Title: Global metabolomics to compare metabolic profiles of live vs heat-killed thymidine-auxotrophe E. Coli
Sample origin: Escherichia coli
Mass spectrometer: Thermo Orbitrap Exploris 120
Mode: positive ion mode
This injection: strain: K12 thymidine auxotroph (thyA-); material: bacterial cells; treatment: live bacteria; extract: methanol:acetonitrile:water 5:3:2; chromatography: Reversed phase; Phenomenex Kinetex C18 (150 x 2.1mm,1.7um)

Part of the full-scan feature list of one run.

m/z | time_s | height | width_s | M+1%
170.982 | 46 | 7.7e4 | 12 | -
173.980 | 46 | 5.6e4 | 13 | -
284.099 | 46 | 4.5e4 | 2 | -
148.019 | 46 | 3.6e4 | 53 | -
90.507 | 46 | 2.7e5 | 23 | -
100.011 | 46 | 1.2e5 | 65 | -
68.994 | 46 | 1.1e5 | 4 | -
168.013 | 46 | 7.9e4 | 12 | -
70.013 | 47 | 2.0e5 | 3 | -
155.975 | 47 | 4.2e4 | 63 | -
399.001 | 47 | 2.9e4 | 12 | -
100.510 | 47 | 5.8e5 | 2 | -
373.547 | 47 | 3.5e4 | 8 | -
584.089 | 47 | 3.1e4 | 17 | -
210.060 | 48 | 3.8e4 | 12 | -
146.961 | 48 | 4.3e4 | 18 | -
608.089 | 49 | 5.4e4 | 16 | -
405.009 | 49 | 5.3e4 | 20 | -
91.006 | 49 | 3.5e4 | 45 | -
97.515 | 49 | 3.3e5 | 2 | -
91.505 | 49 | 9.6e4 | 36 | -
196.008 | 50 | 3.0e4 | 5 | -
97.515 | 50 | 3.4e5 | 4 | -
173.977 | 50 | 3.5e4 | 15 | -
213.980 | 50 | 5.2e4 | 11 | -
118.528 | 51 | 2.0e5 | 9 | -
101.012 | 51 | 3.3e4 | 3 | -
112.520 | 51 | 3.2e4 | 3 | -
120.536 | 52 | 3.8e4 | 29 | -
186.956 | 53 | 1.9e5 | 4 | -
101.012 | 53 | 3.9e4 | 1 | -
112.520 | 53 | 3.4e4 | 1 | -
158.961 | 53 | 5.4e5 | 6 | -
112.520 | 54 | 3.6e4 | 5 | -
119.528 | 54 | 4.8e4 | 42 | -
68.993 | 55 | 9.7e4 | 1 | -
101.012 | 55 | 3.3e4 | 3 | -
196.045 | 56 | 3.7e4 | 12 | -
68.993 | 56 | 9.4e4 | 2 | -
92.522 | 57 | 3.8e4 | 29 | -
590.115 | 57 | 5.7e4 | 11 | 22
115.076 | 57 | 3.1e4 | 22 | -
133.105 | 57 | 4.7e4 | 9 | -
101.012 | 57 | 3.3e4 | 7 | -
403.030 | 58 | 4.8e4 | 20 | -
118.528 | 58 | 2.0e5 | 5 | -
119.086 | 58 | 1.5e5 | 3 | -
119.536 | 58 | 1.6e5 | 3 | -
351.041 | 59 | 3.6e4 | 6 | -
153.998 | 59 | 3.5e4 | 14 | -
112.520 | 59 | 3.5e4 | 2 | -
83.038 | 59 | 5.8e4 | 5 | -
131.974 | 59 | 1.9e5 | 31 | -
181.996 | 59 | 6.7e4 | 14 | 24
73.532 | 59 | 1.2e5 | 18 | -
82.022 | 59 | 4.1e4 | 9 | -
289.049 | 60 | 3.3e4 | 6 | -
194.118 | 60 | 3.2e4 | 5 | -
81.521 | 60 | 7.4e5 | 6 | -
77.999 | 60 | 1.7e5 | 1 | -
118.086 | 60 | 1.4e5 | 6 | -
70.013 | 60 | 2.6e5 | 18 | -
111.550 | 61 | 1.0e5 | 27 | -
97.515 | 61 | 3.4e5 | 8 | -
119.086 | 61 | 1.6e5 | 3 | -
68.993 | 61 | 1.2e5 | 2 | -
112.018 | 61 | 3.9e5 | 9 | -
83.038 | 61 | 6.2e4 | 6 | -
119.536 | 61 | 1.7e5 | 3 | -
171.993 | 61 | 1.5e5 | 11 | -
113.964 | 62 | 6.4e5 | 6 | -
101.509 | 62 | 8.5e4 | 46 | -
78.999 | 62 | 3.2e4 | 26 | -
98.510 | 62 | 4.7e4 | 2 | -
73.532 | 63 | 1.1e5 | 5 | -
81.521 | 63 | 7.1e5 | 1 | -
166.086 | 63 | 1.6e5 | 2 | -
112.520 | 63 | 4.2e4 | 3 | -
118.528 | 63 | 2.1e5 | 8 | -
119.536 | 63 | 1.6e5 | 3 | -
186.956 | 64 | 3.1e5 | 11 | -
91.028 | 64 | 1.0e5 | 62 | -
100.510 | 64 | 4.3e5 | 1 | -
77.999 | 64 | 2.0e5 | 4 | -
68.993 | 65 | 1.1e5 | 4 | -
181.996 | 65 | 7.0e4 | 6 | -
219.019 | 65 | 5.4e4 | 53 | -
81.521 | 65 | 7.6e5 | 9 | -
113.964 | 65 | 6.4e5 | 10 | -
125.986 | 65 | 1.5e5 | 14 | -
112.018 | 66 | 4.0e5 | 1 | -
97.515 | 66 | 3.3e5 | 6 | -
68.994 | 66 | 1.2e5 | 6 | -
112.520 | 66 | 3.6e4 | 4 | -
158.003 | 66 | 2.9e5 | 59 | -
130.967 | 66 | 1.1e5 | 47 | -
154.967 | 66 | 8.4e4 | 57 | -
282.910 | 66 | 3.8e4 | 40 | -
119.086 | 67 | 1.5e5 | 8 | -
118.086 | 67 | 1.3e5 | 5 | 8
201.008 | 68 | 2.9e5 | 55 | 7
77.999 | 68 | 2.1e5 | 4 | -
99.531 | 68 | 2.6e5 | 4 | -
73.532 | 68 | 1.2e5 | 30 | -
101.012 | 68 | 3.4e4 | 5 | -
119.536 | 70 | 1.8e5 | 2 | -
148.977 | 70 | 1.1e5 | 45 | -
155.003 | 70 | 5.7e4 | 51 | -
97.515 | 70 | 3.1e5 | 2 | -
112.520 | 70 | 3.3e4 | 4 | -
287.889 | 70 | 3.0e4 | 43 | -
100.510 | 70 | 4.8e5 | 2 | -
112.018 | 70 | 3.7e5 | 7 | -
110.542 | 70 | 7.6e4 | 57 | -
111.550 | 71 | 1.0e5 | 33 | -
90.507 | 71 | 2.4e5 | 6 | -
118.528 | 71 | 2.0e5 | 5 | -
150.014 | 71 | 3.7e4 | 58 | -
202.016 | 71 | 2.9e4 | 60 | -
236.939 | 72 | 4.0e4 | 38 | -
70.013 | 73 | 2.5e5 | 7 | -
119.536 | 73 | 1.6e5 | 3 | -
100.510 | 73 | 4.9e5 | 2 | -
159.965 | 73 | 4.1e4 | 45 | -
186.956 | 73 | 3.9e5 | 18 | -
171.993 | 73 | 1.9e5 | 41 | -
100.042 | 74 | 3.2e4 | 15 | -
119.086 | 74 | 1.5e5 | 5 | -
68.994 | 74 | 1.0e5 | 3 | -
101.012 | 74 | 3.1e4 | 7 | -
97.515 | 74 | 2.9e5 | 3 | -
176.972 | 74 | 2.9e5 | 49 | -
142.962 | 74 | 3.4e4 | 41 | -
81.521 | 75 | 6.9e5 | 4 | -
90.507 | 75 | 2.4e5 | 2 | -
162.998 | 75 | 3.0e4 | 29 | -
82.022 | 76 | 3.0e4 | 2 | -
68.993 | 76 | 8.4e4 | 2 | -
102.553 | 76 | 2.9e4 | 2 | -
223.988 | 77 | 3.5e5 | 35 | -
82.537 | 77 | 6.0e5 | 61 | -
131.974 | 77 | 1.9e5 | 7 | -
119.536 | 77 | 1.7e5 | 4 | -
77.999 | 78 | 2.3e5 | 10 | -
118.086 | 78 | 1.4e5 | 11 | -
181.996 | 78 | 5.8e4 | 1 | 37
112.520 | 78 | 3.1e4 | 2 | -
113.964 | 79 | 6.3e5 | 5 | -
102.034 | 79 | 4.4e5 | 7 | -
68.994 | 79 | 1.1e5 | 2 | -
120.081 | 79 | 6.9e4 | 14 | -
139.963 | 79 | 5.3e4 | 62 | -
140.951 | 79 | 4.2e4 | 44 | -
103.561 | 79 | 3.4e4 | 9 | -
139.982 | 79 | 2.9e4 | 35 | -
167.055 | 79 | 2.9e4 | 26 | -
200.972 | 80 | 3.0e5 | 52 | -
176.013 | 80 | 6.8e4 | 59 | -
166.086 | 80 | 7.5e5 | 15 | 10
159.969 | 80 | 4.0e5 | 39 | 4
99.531 | 80 | 3.0e5 | 17 | -
131.974 | 80 | 2.0e5 | 3 | -
87.081 | 80 | 8.5e4 | 47 | -
82.022 | 80 | 4.4e4 | 11 | -
119.536 | 80 | 1.6e5 | 18 | -
249.957 | 80 | 3.6e4 | 23 | -
100.042 | 80 | 3.0e4 | 8 | -
118.528 | 81 | 2.0e5 | 15 | -
112.528 | 81 | 4.1e4 | 37 | -
179.493 | 81 | 4.4e4 | 39 | -
101.012 | 81 | 2.9e4 | 2 | -
112.520 | 81 | 3.0e4 | 2 | -
81.521 | 82 | 7.0e5 | 5 | -
97.515 | 82 | 3.4e5 | 5 | -
70.013 | 82 | 2.7e5 | 17 | -
184.986 | 82 | 1.9e5 | 5 | -
68.993 | 82 | 1.0e5 | 4 | -
143.997 | 82 | 7.2e4 | 62 | -
77.999 | 82 | 2.0e5 | 4 | -
126.972 | 82 | 8.6e4 | 62 | -
79.018 | 83 | 3.8e5 | 56 | -
87.004 | 83 | 2.9e5 | 59 | -
97.515 | 83 | 3.5e5 | 14 | -
182.029 | 83 | 6.8e4 | 37 | -
81.521 | 84 | 6.9e5 | 25 | -
276.897 | 84 | 4.6e4 | 50 | -
71.029 | 84 | 4.1e4 | 3 | -
131.974 | 84 | 1.8e5 | 3 | -
68.994 | 84 | 1.0e5 | 1 | -
156.966 | 84 | 6.8e4 | 48 | -
82.065 | 84 | 2.9e4 | 29 | -
141.959 | 85 | 7.7e5 | 6 | 3
88.023 | 85 | 7.4e4 | 54 | -
252.071 | 85 | 4.5e4 | 42 | -
80.050 | 88 | 5.6e4 | 49 | -
269.284 | 88 | 3.4e4 | 50 | -
105.016 | 88 | 5.0e4 | 46 | -
83.038 | 88 | 4.9e4 | 4 | -
100.510 | 90 | 4.3e5 | 4 | -
224.076 | 90 | 4.7e4 | 39 | -
418.053 | 90 | 3.3e4 | 2 | -
112.018 | 90 | 3.2e5 | 6 | -
131.974 | 90 | 1.6e5 | 3 | -
77.999 | 91 | 2.0e5 | 12 | -
101.012 | 91 | 3.0e4 | 14 | -
497.606 | 92 | 4.1e4 | 2 | -
497.731 | 92 | 3.3e4 | 2 | -
201.973 | 92 | 3.7e4 | 49 | -
70.013 | 93 | 2.0e5 | 9 | -
182.962 | 93 | 6.3e4 | 61 | -
495.979 | 93 | 3.8e4 | 1 | -
112.018 | 93 | 3.0e5 | 3 | -
170.488 | 93 | 6.5e4 | 57 | -
100.510 | 93 | 4.0e5 | 3 | -
442.428 | 94 | 3.0e4 | 4 | -
224.992 | 96 | 2.9e4 | 39 | -
112.018 | 96 | 2.9e5 | 2 | -
303.884 | 97 | 3.0e4 | 51 | -
97.515 | 97 | 2.8e5 | 1 | -
200.972 | 97 | 3.0e5 | 8 | -
331.916 | 97 | 3.8e4 | 60 | -
186.956 | 98 | 4.5e5 | 21 | -
118.528 | 98 | 1.9e5 | 7 | -
119.086 | 98 | 1.5e5 | 6 | -
220.118 | 98 | 3.2e5 | 10 | 10
242.100 | 98 | 4.9e4 | 7 | -
115.076 | 98 | 3.0e4 | 9 | -
204.967 | 99 | 6.9e4 | 48 | -
782.965 | 99 | 3.6e4 | 1 | -
194.118 | 99 | 1.8e5 | 2 | -
102.128 | 99 | 1.3e5 | 5 | -
184.961 | 99 | 3.0e4 | 46 | -
199.988 | 99 | 1.9e5 | 51 | -
814.607 | 99 | 1.3e5 | 1 | 80
210.112 | 99 | 6.7e4 | 2 | -
814.272 | 99 | 4.7e4 | 1 | -
224.988 | 99 | 4.3e4 | 48 | -
597.978 | 100 | 8.4e4 | 1 | -
803.961 | 100 | 4.9e4 | 1 | 179
173.078 | 100 | 4.4e4 | 3 | -
116.144 | 100 | 2.9e4 | 4 | -
357.628 | 100 | 1.1e5 | 1 | -
688.157 | 100 | 3.6e4 | 3 | -
828.610 | 100 | 6.6e5 | 1 | 35
828.945 | 100 | 4.7e5 | 1 | 80
817.964 | 100 | 3.2e5 | 1 | 103
608.481 | 100 | 3.0e5 | 1 | -
608.230 | 100 | 2.7e5 | 1 | 82
90.109 | 100 | 2.6e5 | 1 | -
90.071 | 100 | 2.2e5 | 1 | -
90.146 | 100 | 1.8e5 | 1 | -
828.276 | 100 | 1.5e5 | 1 | -
823.286 | 100 | 9.8e4 | 1 | 123
90.183 | 100 | 7.8e4 | 1 | -
344.582 | 100 | 7.3e4 | 2 | -
835.938 | 100 | 5.8e4 | 1 | 158
597.678 | 100 | 3.5e4 | 5 | -
178.123 | 100 | 3.5e4 | 1 | -
831.968 | 101 | 1.5e5 | 1 | 111
618.732 | 101 | 1.4e5 | 1 | 73
618.983 | 101 | 1.3e5 | 1 | -
91.665 | 101 | 1.0e5 | 1 | -
842.279 | 101 | 9.0e4 | 1 | 241
91.627 | 101 | 8.9e4 | 1 | -
91.702 | 101 | 5.9e4 | 1 | -
856.080 | 101 | 4.4e4 | 1 | 94
837.291 | 101 | 4.3e4 | 1 | 99
843.950 | 101 | 3.9e4 | 1 | -
832.972 | 101 | 3.7e4 | 1 | -
770.789 | 101 | 7.1e4 | 1 | -
771.040 | 101 | 3.1e4 | 1 | -
365.625 | 101 | 1.1e5 | 2 | 36
318.166 | 101 | 7.5e4 | 1 | -
951.971 | 101 | 5.3e4 | 1 | -
815.978 | 101 | 4.2e4 | 1 | -
730.244 | 101 | 3.7e4 | 2 | -
158.986 | 101 | 3.3e4 | 7 | -
838.645 | 101 | 4.5e5 | 1 | 96
839.648 | 101 | 1.7e5 | 1 | -
781.292 | 101 | 1.2e5 | 1 | 56
195.123 | 101 | 1.1e5 | 2 | -
781.041 | 101 | 9.8e4 | 1 | 140
870.083 | 101 | 9.0e4 | 1 | 126
952.154 | 101 | 8.7e4 | 1 | -
217.105 | 101 | 8.4e4 | 2 | -
839.982 | 101 | 6.5e4 | 1 | -
629.235 | 101 | 4.8e4 | 1 | 61
304.891 | 101 | 4.5e4 | 45 | -
856.617 | 101 | 4.4e4 | 2 | 132
846.306 | 101 | 4.2e4 | 1 | -
235.000 | 101 | 3.7e4 | 6 | -
153.139 | 102 | 3.3e5 | 3 | 11
192.138 | 102 | 7.0e4 | 2 | -
365.587 | 102 | 4.0e4 | 2 | -
791.794 | 102 | 2.5e5 | 1 | 49
791.544 | 102 | 2.0e5 | 1 | 93
298.097 | 102 | 1.4e5 | 1 | -
180.990 | 102 | 7.0e4 | 62 | -
122.097 | 102 | 4.7e4 | 4 | -
117.960 | 102 | 4.1e4 | 6 | -
886.093 | 102 | 1.5e5 | 1 | -
256.175 | 102 | 7.6e4 | 1 | -
886.762 | 102 | 7.2e4 | 1 | -
229.155 | 102 | 5.0e4 | 1 | -
74.096 | 102 | 4.8e4 | 11 | -
354.932 | 102 | 3.4e4 | 14 | -
239.149 | 103 | 2.7e5 | 2 | 14
146.118 | 103 | 2.4e5 | 1 | -
802.297 | 103 | 2.0e5 | 1 | -
802.548 | 103 | 1.5e5 | 1 | -
802.799 | 103 | 9.4e4 | 1 | -
261.131 | 103 | 8.6e4 | 2 | -
275.110 | 103 | 5.1e4 | 1 | -
448.291 | 103 | 3.2e4 | 7 | -
674.992 | 103 | 4.1e5 | 1 | 99
261.145 | 103 | 2.0e5 | 1 | -
205.097 | 103 | 9.2e4 | 1 | -
167.999 | 103 | 7.7e4 | 56 | -
188.071 | 103 | 7.4e4 | 1 | -
401.114 | 103 | 3.7e4 | 1 | -
797.573 | 103 | 3.0e4 | 2 | -
253.128 | 103 | 2.9e4 | 2 | -
300.202 | 103 | 3.2e5 | 1 | 14
283.175 | 103 | 2.0e5 | 1 | -
305.157 | 103 | 7.9e4 | 1 | -
95.044 | 103 | 3.9e4 | 5 | -
844.154 | 103 | 3.8e4 | 1 | -
314.181 | 103 | 7.5e4 | 1 | -
457.112 | 103 | 6.6e4 | 2 | -
200.996 | 103 | 6.5e4 | 9 | -
184.485 | 103 | 6.4e4 | 5 | -
111.969 | 103 | 5.0e4 | 8 | -
319.136 | 103 | 4.2e4 | 1 | -
99.081 | 103 | 4.1e4 | 1 | -
94.546 | 103 | 3.1e4 | 4 | -
143.107 | 103 | 3.1e4 | 4 | -
295.129 | 104 | 1.6e5 | 1 | -
229.137 | 104 | 6.7e4 | 2 | -
225.110 | 104 | 4.6e4 | 3 | -
242.035 | 104 | 3.9e4 | 6 | -
155.994 | 104 | 3.5e4 | 4 | -
344.228 | 104 | 4.8e5 | 1 | -
180.102 | 104 | 3.3e5 | 1 | -
102.536 | 104 | 8.1e4 | 5 | -
183.099 | 104 | 6.0e4 | 2 | -
191.001 | 104 | 6.0e4 | 10 | -
152.995 | 104 | 3.7e4 | 6 | -
358.207 | 104 | 1.0e5 | 1 | -
90.005 | 104 | 4.7e4 | 1 | -
388.254 | 104 | 3.9e5 | 1 | -
181.996 | 104 | 8.4e4 | 25 | -
112.518 | 104 | 3.2e4 | 2 | -
974.591 | 105 | 5.2e5 | 1 | -
886.356 | 105 | 4.8e5 | 1 | -
886.265 | 105 | 4.8e5 | 1 | -
886.447 | 105 | 3.4e5 | 1 | -
974.490 | 105 | 2.2e5 | 2 | -
917.482 | 105 | 1.6e5 | 2 | -
815.539 | 105 | 1.6e5 | 1 | -
815.761 | 105 | 1.5e5 | 1 | -
917.608 | 105 | 1.3e5 | 2 | -
432.280 | 105 | 2.5e5 | 1 | -
90.008 | 105 | 3.1e5 | 7 | -
476.307 | 105 | 1.6e5 | 1 | -
913.085 | 105 | 1.3e5 | 1 | -
98.514 | 106 | 8.1e4 | 2 | -
176.143 | 106 | 4.0e5 | 2 | -
99.014 | 107 | 7.2e5 | 8 | -
189.149 | 107 | 6.3e5 | 2 | -
211.130 | 107 | 5.6e5 | 1 | -
459.257 | 107 | 2.8e5 | 2 | -
253.141 | 107 | 1.7e5 | 1 | -
88.509 | 107 | 4.1e5 | 14 | -
239.175 | 107 | 1.9e5 | 4 | -
68.994 | 107 | 2.6e5 | 10 | -
902.465 | 107 | 2.3e5 | 1 | -
902.323 | 107 | 1.9e5 | 4 | -
363.238 | 107 | 2.7e5 | 3 | -
971.887 | 107 | 1.8e5 | 2 | -
125.986 | 107 | 1.7e5 | 5 | -
99.012 | 108 | 2.0e5 | 7 | -
200.972 | 108 | 1.3e5 | 16 | -
111.969 | 108 | 1.7e5 | 7 | -
126.972 | 108 | 1.3e5 | 6 | -
169.122 | 108 | 1.3e5 | 3 | -
159.969 | 109 | 4.1e5 | 9 | -
118.086 | 109 | 2.1e5 | 14 | -
102.092 | 109 | 1.7e5 | 4 | -
902.534 | 109 | 1.4e5 | 2 | -
112.519 | 109 | 1.3e5 | 4 | -
99.014 | 109 | 7.2e5 | 7 | -
183.988 | 109 | 1.4e5 | 2 | -
98.014 | 109 | 1.3e5 | 3 | -
97.515 | 109 | 6.8e5 | 15 | -
131.974 | 109 | 4.6e5 | 9 | -
191.001 | 109 | 1.2e5 | 6 | -
170.096 | 109 | 1.1e5 | 11 | -
194.115 | 109 | 9.8e4 | 1 | -
88.076 | 109 | 7.8e4 | 4 | -
77.999 | 109 | 3.0e5 | 18 | -
